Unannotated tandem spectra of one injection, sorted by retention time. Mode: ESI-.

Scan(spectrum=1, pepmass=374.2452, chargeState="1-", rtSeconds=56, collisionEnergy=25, ions=[(374.2450, 100), (93.5609, 2)])

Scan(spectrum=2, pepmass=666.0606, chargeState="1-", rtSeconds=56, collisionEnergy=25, ions=[(666.0601, 100), (97.4798, 2), (254.5038, 1), (140.7472, 1), (112.9835, 1), (297.6000, 1), (150.6561, 1)])

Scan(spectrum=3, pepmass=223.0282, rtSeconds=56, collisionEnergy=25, ions=[(223.0282, 100), (199.8501, 53), (99.9242, 29), (179.1427, 6)])

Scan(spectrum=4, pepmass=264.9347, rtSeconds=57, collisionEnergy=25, ions=[(96.9588, 100), (112.9844, 44), (79.9566, 6)])

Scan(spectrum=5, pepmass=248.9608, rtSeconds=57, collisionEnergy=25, ions=[(112.9844, 100)])

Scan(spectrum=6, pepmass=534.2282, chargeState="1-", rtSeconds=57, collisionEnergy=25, ions=[(115.9195, 100), (158.9747, 96), (100.9322, 43), (459.6755, 4)])

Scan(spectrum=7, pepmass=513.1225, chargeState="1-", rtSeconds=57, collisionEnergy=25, ions=[(115.9194, 100), (100.9323, 31), (116.9273, 28), (513.1223, 13), (196.9543, 4), (361.0388, 3), (99.9245, 3)])

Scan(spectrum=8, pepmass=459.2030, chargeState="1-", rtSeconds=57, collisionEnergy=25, ions=[(102.9557, 100), (238.9299, 37), (206.8982, 32), (222.8710, 28), (134.8826, 23), (228.9888, 22), (222.0016, 20)])

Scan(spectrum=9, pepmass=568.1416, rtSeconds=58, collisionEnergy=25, ions=[(99.9245, 100), (498.1353, 86), (558.4302, 12), (116.9274, 12), (360.1516, 12), (112.8821, 11), (450.7205, 11)])

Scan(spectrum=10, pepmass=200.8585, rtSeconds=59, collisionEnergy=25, ions=[(200.8586, 100), (99.9244, 18), (139.1117, 2), (116.9271, 1), (115.9192, 1)])

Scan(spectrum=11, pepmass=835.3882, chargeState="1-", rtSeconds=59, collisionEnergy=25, ions=[(835.3877, 100), (439.1934, 9), (133.0649, 3), (85.0274, 2), (701.3124, 1), (208.8465, 1), (725.7189, 1), (90.9623, 1), (130.0414, 1)])

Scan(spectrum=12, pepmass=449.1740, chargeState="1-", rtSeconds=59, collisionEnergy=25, ions=[(97.4756, 100), (225.4520, 60), (196.5391, 52), (115.0017, 47), (229.0191, 47), (86.3028, 44), (183.3971, 42)])

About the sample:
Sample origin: Homo sapiens
Acquired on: Thermo Q Exactive Orbitrap
Run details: blank or medium control
Strain: RCC4
Medium: DMEM with 10% fetal bovine serum
Extract: methanol-chloroform lipid extraction
Genotype: control shRNA (shNC)
Material: renal cancer cells
Method: negative ion mode
Study: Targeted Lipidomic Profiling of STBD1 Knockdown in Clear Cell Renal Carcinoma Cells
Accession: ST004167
